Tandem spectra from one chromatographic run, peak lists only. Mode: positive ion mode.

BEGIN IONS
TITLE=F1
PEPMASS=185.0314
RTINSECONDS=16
185.0343 999
125.0216 705
125.0009 619
86.0962 390
166.0615 304
142.9510 233
98.9883 167
161.9718 117
183.1494 91
END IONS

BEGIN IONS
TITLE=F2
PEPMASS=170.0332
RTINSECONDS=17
170.0345 999
152.0301 476
151.0432 78
151.9848 47
90.0524 46
124.0853 44
126.1007 44
124.9311 38
91.0571 35
147.0282 22
END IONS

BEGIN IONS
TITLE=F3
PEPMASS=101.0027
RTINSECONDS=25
101.0033 999
97.0282 75
88.0207 65
END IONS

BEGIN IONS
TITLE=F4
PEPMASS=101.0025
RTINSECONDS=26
101.0021 999
97.0290 113
END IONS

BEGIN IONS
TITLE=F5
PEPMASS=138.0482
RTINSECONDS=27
138.0482 999
79.0221 929
119.0324 216
98.9774 106
120.0348 75
110.0371 49
END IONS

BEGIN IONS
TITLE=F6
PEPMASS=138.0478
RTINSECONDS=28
138.0484 999
79.0212 737
119.0353 252
122.1464 66
121.0010 52
125.0065 50
END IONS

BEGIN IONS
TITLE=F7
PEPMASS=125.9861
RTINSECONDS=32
84.9594 999
102.9696 126
115.0230 85
106.0231 67
114.0117 67
88.9517 54
END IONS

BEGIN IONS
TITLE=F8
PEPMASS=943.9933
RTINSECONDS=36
943.9924 999
635.1353 170
291.0647 157
467.9956 108
113.0304 101
565.4210 101
499.4822 98
867.0562 91
136.0586 88
398.0686 88
819.6915 88
268.1412 85
694.9261 82
243.0476 78
291.1828 78
572.0352 78
615.3566 75
804.8604 72
725.9301 69
433.4082 65
874.8244 62
744.8429 59
END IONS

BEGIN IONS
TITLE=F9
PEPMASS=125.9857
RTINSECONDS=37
84.9589 999
85.9562 127
120.9720 85
102.9704 72
END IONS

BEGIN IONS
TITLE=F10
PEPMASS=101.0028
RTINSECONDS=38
101.0018 999
88.0236 178
90.5264 86
END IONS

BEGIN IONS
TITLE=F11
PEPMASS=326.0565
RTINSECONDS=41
326.0551 999
285.0374 310
261.0158 260
317.0497 220
130.0399 165
249.9554 155
272.0266 150
284.0570 145
262.9759 140
139.1109 135
226.0557 135
132.9754 130
181.0615 130
257.0702 130
295.0385 130
323.0211 130
194.0820 120
254.0191 120
257.0901 120
301.0149 120
175.0356 115
189.0049 115
END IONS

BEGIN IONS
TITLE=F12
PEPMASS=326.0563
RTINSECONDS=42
326.0538 999
130.0498 213
262.0356 197
233.9856 126
304.9037 111
231.9730 102
257.0691 89
317.9628 86
266.0595 80
183.0037 74
272.0157 74
311.1279 74
222.0595 71
247.1271 71
273.9532 71
317.0162 71
177.0343 68
189.0030 68
224.9967 68
233.0222 68
258.0749 68
190.9861 65
END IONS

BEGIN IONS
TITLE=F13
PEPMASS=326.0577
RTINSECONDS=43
326.0570 999
84.0454 311
280.9396 218
234.0251 163
312.0576 163
217.0520 153
259.0570 144
291.9520 135
172.9532 130
183.0550 130
211.0157 130
128.9644 125
144.0989 116
183.0038 116
76.0367 112
147.0846 112
237.0416 107
223.0281 102
268.0222 102
283.2672 102
136.0589 98
190.9629 84
END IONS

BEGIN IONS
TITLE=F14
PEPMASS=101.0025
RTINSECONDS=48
101.0029 999
100.0770 180
101.0720 110
100.0345 65
END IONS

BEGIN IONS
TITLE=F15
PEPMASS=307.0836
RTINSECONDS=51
130.0491 999
307.0803 633
177.0302 444
193.0068 256
211.0561 228
161.0868 224
299.0139 208
165.0298 153
289.9571 150
143.0875 134
181.0642 130
276.0710 126
275.1255 122
299.0718 122
241.0098 118
85.9613 110
85.0485 106
133.0530 102
153.0074 102
227.2003 102
235.0194 102
84.0446 94
END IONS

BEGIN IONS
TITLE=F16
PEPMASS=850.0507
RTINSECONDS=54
807.9982 999
850.0500 375
808.9952 187
299.9255 166
247.9334 111
675.9900 111
639.1263 108
756.5338 101
502.0021 97
531.8549 94
807.6742 90
536.9135 87
80.9446 83
328.0135 83
359.9384 83
543.9596 83
159.0261 80
518.8173 80
563.9747 76
248.9155 73
266.9337 73
367.0345 73
END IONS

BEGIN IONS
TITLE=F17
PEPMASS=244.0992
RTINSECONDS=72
166.0873 999
120.0799 313
167.0883 242
212.1370 148
117.0245 124
184.0833 104
121.0834 98
165.0605 98
149.0574 94
162.9075 94
192.9461 91
171.9616 87
202.9724 87
155.9746 84
217.8841 81
149.9624 74
131.0499 54
152.9463 50
199.9988 50
END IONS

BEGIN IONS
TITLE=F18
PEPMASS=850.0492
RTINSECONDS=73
808.0083 999
850.0460 570
809.0187 142
768.2099 117
605.5733 101
403.4188 91
433.9109 88
543.9534 88
731.8259 88
423.7942 85
626.3674 79
761.9977 79
339.9355 76
477.7989 76
574.9395 76
665.3647 76
331.2102 72
459.8659 72
136.0623 69
447.4693 69
678.6020 69
301.9271 66
END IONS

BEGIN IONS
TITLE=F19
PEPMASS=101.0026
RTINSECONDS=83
101.0023 999
100.0782 248
101.0556 124
END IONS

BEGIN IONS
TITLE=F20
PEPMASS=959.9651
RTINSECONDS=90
959.9706 999
958.0056 242
416.0171 147
686.8329 140
825.3848 118
173.0665 110
680.8164 99
730.7835 92
803.5488 88
666.7258 81
397.9824 77
953.3441 73
872.0447 70
957.8993 70
579.9446 66
613.6339 66
652.3957 66
728.9409 66
753.9371 62
687.9362 59
858.0316 59
864.1191 51
END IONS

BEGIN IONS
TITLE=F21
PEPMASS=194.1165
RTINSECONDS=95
194.1203 999
135.0459 287
136.0470 124
166.0309 96
133.0919 75
118.0859 62
142.9730 60
143.9668 54
148.9501 52
166.9783 49
174.9867 47
185.9664 41
119.9601 39
END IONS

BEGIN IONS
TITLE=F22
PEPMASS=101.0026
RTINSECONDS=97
101.0027 999
79.0186 137
88.0229 135
97.0269 130
88.0094 70
90.9453 50
99.0155 50
END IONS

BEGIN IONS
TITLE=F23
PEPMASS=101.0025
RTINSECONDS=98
101.0017 999
97.0286 216
98.0188 194
88.0179 40
END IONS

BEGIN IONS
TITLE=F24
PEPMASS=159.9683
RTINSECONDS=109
114.9759 999
140.0137 924
135.9502 824
139.0276 824
136.9560 774
142.0627 699
131.9728 624
144.0664 599
144.0929 599
116.9788 550
127.0312 550
130.0623 500
101.0008 474
113.9623 449
115.9758 375
81.0111 275
END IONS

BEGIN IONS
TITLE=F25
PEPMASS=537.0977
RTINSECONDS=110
136.0629 999
537.1003 639
428.0327 419
534.2337 197
505.9729 182
187.0543 174
177.0334 166
406.3141 158
252.0770 150
508.0039 150
273.0513 146
528.5067 142
160.0122 138
452.0049 138
534.7611 138
330.0638 134
458.9849 134
84.0434 130
164.0228 130
217.1023 130
218.0862 130
376.1170 130
END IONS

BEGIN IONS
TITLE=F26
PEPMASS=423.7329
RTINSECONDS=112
423.7333 999
129.1018 357
227.1031 246
422.1535 233
343.7416 229
260.1329 185
413.6980 180
421.7548 180
378.2512 176
370.7129 172
386.1510 172
189.0844 167
387.7134 167
130.0991 163
347.1711 158
228.1193 154
411.3903 154
192.9865 150
148.0647 145
312.1822 145
360.2120 145
181.0631 141
END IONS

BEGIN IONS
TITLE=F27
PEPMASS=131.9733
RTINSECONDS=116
79.0187 999
121.0110 968
86.1031 787
130.1042 333
END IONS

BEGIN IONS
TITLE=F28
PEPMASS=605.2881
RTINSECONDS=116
605.2900 999
603.3054 144
226.1139 120
224.1018 118
485.8767 110
579.0203 99
492.2207 97
343.1910 94
115.0867 77
485.2529 77
130.1042 75
423.7628 75
102.0537 73
214.7696 73
339.3790 73
457.7338 71
451.2487 69
452.2077 69
586.7271 69
603.1568 69
602.3155 67
156.0755 65
END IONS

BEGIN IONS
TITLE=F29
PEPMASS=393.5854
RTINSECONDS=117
136.0622 999
348.0664 672
243.0861 176
172.0903 169
254.1257 105
350.0753 96
341.1225 91
232.0813 88
148.0591 84
312.1628 76
202.0735 73
224.1218 66
137.0516 63
301.1365 60
379.8444 60
233.0831 58
214.0732 57
389.1698 57
340.7259 55
174.0849 54
178.0755 54
225.1239 54
END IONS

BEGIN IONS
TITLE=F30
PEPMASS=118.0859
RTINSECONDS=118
118.0859 999
99.0806 92
END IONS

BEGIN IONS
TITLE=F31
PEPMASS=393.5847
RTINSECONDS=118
136.0622 999
348.0765 357
172.0870 89
391.6551 75
341.1284 74
216.0774 73
349.0804 73
116.0703 70
331.1974 65
130.0845 61
286.1154 58
197.0968 57
110.0667 54
86.0984 53
137.0640 53
214.0964 52
374.1500 52
279.1689 50
356.1894 50
316.1609 49
386.2234 49
252.1100 46
END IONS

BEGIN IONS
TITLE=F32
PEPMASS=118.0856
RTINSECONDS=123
118.0851 999
116.0042 112
END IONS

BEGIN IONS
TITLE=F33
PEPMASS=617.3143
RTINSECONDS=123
129.0644 999
161.0926 919
614.3572 907
136.0799 654
549.2896 632
240.1001 620
365.1934 620
615.3240 609
398.1638 586
614.8311 574
199.1479 562
574.9350 539
517.4810 517
323.6631 494
87.0534 482
601.2332 471
531.9850 459
610.9919 459
590.3756 448
518.2491 436
546.2996 436
115.0878 425
END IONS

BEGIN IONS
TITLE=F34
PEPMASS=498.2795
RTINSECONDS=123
498.2856 999
129.1025 486
187.1390 419
347.2111 398
284.1591 311
444.7351 276
347.7231 269
496.2699 245
143.1173 241
495.2840 206
201.1211 203
84.0806 196
243.1441 196
496.2298 196
495.7328 178
412.2100 175
404.2668 171
458.0824 171
403.6660 161
471.5655 157
475.1980 157
494.7419 154
END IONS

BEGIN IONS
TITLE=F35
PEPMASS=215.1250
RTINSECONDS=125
215.1252 999
204.9310 103
158.0189 94
210.1227 85
193.7782 82
175.1188 80
137.0527 74
111.0770 67
186.9958 54
189.0952 51
191.9687 51
84.0691 49
79.0205 45
208.0255 45
139.0757 36
190.9546 29
END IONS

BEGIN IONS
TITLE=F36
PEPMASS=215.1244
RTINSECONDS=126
215.1237 999
146.0067 105
202.0901 87
182.0895 85
164.0441 82
175.0894 79
86.0958 77
168.0618 72
199.1264 69
204.0596 67
172.0890 64
146.0602 59
162.0552 56
213.1300 51
156.0251 41
194.9829 38
END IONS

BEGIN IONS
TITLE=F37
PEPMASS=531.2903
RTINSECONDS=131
531.2880 999
86.0973 259
187.1026 202
308.0977 196
261.0952 171
169.1334 168
529.3094 168
491.2163 161
528.7578 152
529.7679 145
222.1149 136
163.0685 133
528.9813 130
430.0575 126
217.1381 123
425.2641 123
426.1101 123
161.0867 120
450.1862 117
529.6241 117
386.2553 114
500.0326 114
END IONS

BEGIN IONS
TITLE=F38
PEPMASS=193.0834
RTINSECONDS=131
193.0814 999
168.9768 194
174.0550 194
180.1238 194
190.0498 175
133.0965 162
133.0644 156
162.0427 156
150.0905 131
120.0801 94
183.9850 94
END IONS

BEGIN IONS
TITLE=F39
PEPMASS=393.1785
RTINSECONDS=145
137.0452 999
393.1741 774
385.2281 118
362.1580 91
382.6979 86
138.0484 82
342.2937 80
243.1196 75
147.1096 73
169.9397 73
217.1309 73
79.0197 71
314.2173 68
186.0515 66
274.8903 66
361.1454 66
88.0404 61
137.0242 61
242.1205 61
330.1097 61
146.0559 57
175.0972 57
END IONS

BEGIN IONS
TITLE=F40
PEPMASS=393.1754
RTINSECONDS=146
137.0450 999
393.1775 688
361.1452 232
239.0385 173
138.0498 156
366.2193 156
136.0488 138
315.0351 128
254.9534 124
391.4706 124
380.7519 118
340.1356 114
331.1194 111
130.0661 107
303.1176 107
313.9909 107
279.2033 104
133.1015 100
384.0547 100
289.0864 97
298.0989 97
324.0808 97
END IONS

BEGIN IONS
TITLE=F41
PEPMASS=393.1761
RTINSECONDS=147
137.0457 999
393.1724 351
86.0999 172
361.1449 164
144.0407 152
129.8770 148
275.0487 148
381.0953 144
133.0964 129
378.1416 121
120.0740 117
126.0219 117
191.0827 117
317.0144 117
369.0084 117
349.0618 113
167.0903 109
328.6773 109
151.0392 105
261.1557 105
287.9620 105
138.0482 101
END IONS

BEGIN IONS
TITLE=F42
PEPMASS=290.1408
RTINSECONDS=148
290.1406 999
244.1312 122
186.1532 113
132.0168 71
154.1230 69
157.0063 66
248.9748 61
98.0567 59
117.1362 52
201.0656 52
231.0281 52
228.1019 51
261.0156 49
273.1091 49
269.1611 47
169.0655 46
101.0047 44
210.1402 44
229.0029 44
288.1549 42
227.9038 40
248.0234 40
END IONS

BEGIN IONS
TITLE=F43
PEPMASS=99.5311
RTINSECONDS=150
96.0083 999
87.0029 638
88.0242 629
97.0272 546
95.9951 231
88.9565 102
END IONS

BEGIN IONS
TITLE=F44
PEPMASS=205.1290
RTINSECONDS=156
205.1268 999
178.1184 181
114.0585 173
195.0455 173
180.9831 164
161.0948 148
162.0956 136
84.9559 127
181.0513 119
162.9695 115
165.0661 115
200.0744 111
135.0831 99
198.9949 99
149.1564 95
144.0658 90
145.0996 90
165.9651 86
178.0126 78
178.0808 78
144.1024 58
END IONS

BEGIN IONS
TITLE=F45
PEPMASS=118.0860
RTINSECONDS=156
118.0850 999
111.9712 71
END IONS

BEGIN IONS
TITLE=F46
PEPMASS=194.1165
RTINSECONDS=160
194.1147 999
188.9653 128
117.0850 111
150.0497 94
172.9900 90
175.0733 90
135.0458 83
139.0181 80
176.0795 80
192.1278 80
74.9320 66
81.0680 66
149.1292 62
END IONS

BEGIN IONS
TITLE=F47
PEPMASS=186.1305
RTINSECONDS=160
186.1312 999
163.1144 996
181.1252 532
145.1004 257
79.0206 195
164.1136 174
182.1236 151
181.0886 115
146.0943 112
131.9738 109
128.9519 100
174.0611 89
166.9950 80
177.9870 80
149.0236 77
164.0237 77
161.9668 74
177.0191 74
162.0054 65
181.0119 65
127.0945 59
167.9680 59
END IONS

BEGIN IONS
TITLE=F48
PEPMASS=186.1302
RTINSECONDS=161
163.1139 999
181.1253 361
186.1324 320
127.0880 145
93.0387 98
145.1019 95
181.1029 72
149.0113 64
153.0006 59
117.0730 53
178.0235 50
125.0801 48
114.9722 45
155.8884 45
167.9769 45
75.0266 44
107.0507 44
97.0628 42
174.0436 42
77.0060 40
111.0495 40
164.1121 40
END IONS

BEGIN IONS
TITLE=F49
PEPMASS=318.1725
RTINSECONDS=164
318.1724 999
240.1431 122
302.9668 84
198.9907 78
241.1292 78
316.2255 72
180.0247 70
197.0188 68
303.9222 68
147.1191 66
223.1207 64
234.1076 64
240.9790 60
118.9142 58
176.1051 58
135.1217 56
214.1665 56
116.0482 54
162.1227 54
182.1502 54
195.9432 54
140.1006 51
END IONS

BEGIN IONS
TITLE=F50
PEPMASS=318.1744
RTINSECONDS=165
318.1742 999
197.0088 285
180.9831 259
287.1039 205
248.0007 192
133.0875 143
177.1292 143
256.9825 138
200.0375 134
182.1512 129
240.1390 125
198.9858 120
277.0910 120
86.9908 116
272.9760 116
149.9785 112
168.0335 112
198.9541 107
272.1291 107
146.0555 103
200.9552 98
219.0065 98
END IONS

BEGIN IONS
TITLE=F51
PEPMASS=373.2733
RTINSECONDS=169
373.2726 999
355.2608 324
247.1664 281
261.1894 225
356.2579 195
334.0120 169
121.1000 160
129.0697 160
300.2131 160
315.9918 143
200.1596 138
317.6792 138
195.0992 130
235.1680 130
187.1455 125
257.1292 125
348.1301 125
221.1494 121
233.0045 121
185.1126 117
223.1483 117
334.1128 117
END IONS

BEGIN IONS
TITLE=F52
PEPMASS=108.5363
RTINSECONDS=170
87.0066 999
98.0148 888
86.0023 749
END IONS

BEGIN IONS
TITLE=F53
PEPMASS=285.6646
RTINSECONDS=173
233.1296 999
224.1216 927
260.1444 828
263.1531 490
251.1409 437
272.1529 437
206.1146 356
205.1052 351
242.1333 279
178.0930 270
269.1915 261
159.1156 239
283.1636 239
274.1556 207
81.0691 203
225.0858 203
251.0998 194
151.0788 185
204.1104 175
215.1187 158
85.0630 153
146.0683 144
END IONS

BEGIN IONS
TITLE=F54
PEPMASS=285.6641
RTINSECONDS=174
224.1244 999
206.1174 421
274.1594 309
251.1389 209
233.1240 190
260.1413 178
254.1614 169
267.2536 165
121.0986 153
242.1337 153
253.7845 134
214.0661 119
209.1193 115
148.9929 103
210.1163 103
199.0517 100
207.1281 100
257.1334 100
135.1049 97
192.1118 97
150.0618 94
174.9571 87
END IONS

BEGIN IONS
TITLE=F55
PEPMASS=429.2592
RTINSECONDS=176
429.2590 999
373.2723 287
184.0735 247
231.0826 182
353.2493 160
183.1122 116
359.6621 113
317.2215 109
325.2432 109
409.2484 109
155.0986 102
247.0160 94
348.9182 94
394.1161 94
410.2744 94
411.0533 94
413.3147 94
166.0494 91
178.1222 91
177.1014 87
223.0116 87
427.0729 87
END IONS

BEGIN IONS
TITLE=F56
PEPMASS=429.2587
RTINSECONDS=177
429.2540 999
427.4789 479
356.2635 413
315.1667 405
147.1185 396
129.0994 380
139.0367 314
353.7037 305
337.2536 297
252.2433 289
427.2139 289
146.1476 272
374.2761 272
321.1888 256
392.2953 248
177.1645 239
427.2935 239
236.1261 231
297.2255 223
173.1352 215
199.1501 215
209.1147 215
END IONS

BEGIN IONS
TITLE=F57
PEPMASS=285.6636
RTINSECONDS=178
224.1261 999
263.1468 492
233.1301 432
272.1530 239
251.1376 191
283.1598 173
206.1153 156
274.1562 143
81.0684 112
143.0579 112
130.0918 108
264.1491 103
225.1212 101
209.1183 97
123.0747 94
197.0489 86
235.9943 86
284.1499 86
246.9341 83
145.1010 81
202.0918 79
215.1230 79
END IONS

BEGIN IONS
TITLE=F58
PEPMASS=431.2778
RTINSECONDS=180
431.2808 999
429.2539 194
259.1385 116
293.1634 109
394.2087 99
288.0604 97
332.9979 92
351.1533 92
355.2439 85
359.3084 85
429.1891 82
429.0729 75
391.1266 73
158.1327 70
133.1000 68
429.2139 68
429.7420 68
136.9225 65
137.0377 65
276.1652 65
289.0063 65
414.2268 65
END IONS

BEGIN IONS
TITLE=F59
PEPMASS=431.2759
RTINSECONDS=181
431.2775 999
293.1714 254
429.2592 224
307.1148 157
279.0470 152
370.7550 148
387.1596 148
86.0955 140
172.9518 140
163.0072 131
411.2375 131
311.1055 127
316.0650 127
201.0425 119
272.1389 119
391.1571 114
212.1420 110
356.0966 110
175.1131 106
310.1053 102
422.0666 102
328.1247 97
END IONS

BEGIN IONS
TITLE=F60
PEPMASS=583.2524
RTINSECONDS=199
583.2580 999
343.1232 270
184.0713 98
495.1974 93
126.0545 89
251.1235 78
422.1805 71
479.1623 67
531.5165 65
581.0284 64
388.1427 62
569.2339 62
252.1203 59
579.8100 58
580.7109 52
172.9968 50
251.0492 49
390.1787 49
433.2058 49
157.1051 47
449.1989 47
488.9176 47
END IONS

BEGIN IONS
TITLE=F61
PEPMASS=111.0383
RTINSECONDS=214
87.0035 999
99.0130 584
96.0091 529
88.0237 442
79.0172 260
97.0298 155
87.0408 146
100.0136 123
90.0863 119
77.9973 105
88.9544 87
98.0170 78
99.9451 50
END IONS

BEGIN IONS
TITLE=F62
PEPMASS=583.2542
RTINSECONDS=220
583.2524 999
493.1911 114
542.2362 96
478.1728 94
509.2209 85
472.0697 83
524.2296 76
565.2399 67
297.1226 65
549.4814 62
237.1128 60
380.1547 60
522.1582 58
581.2797 58
334.0557 56
510.2303 56
420.1986 54
568.2268 54
214.0943 53
251.1255 53
255.9004 53
384.1940 53
END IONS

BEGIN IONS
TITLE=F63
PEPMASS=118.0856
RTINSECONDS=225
118.0851 999
116.0038 106
END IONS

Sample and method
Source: Mus musculus
Instrument: maXis
Dataset: CalTech murine model autism study
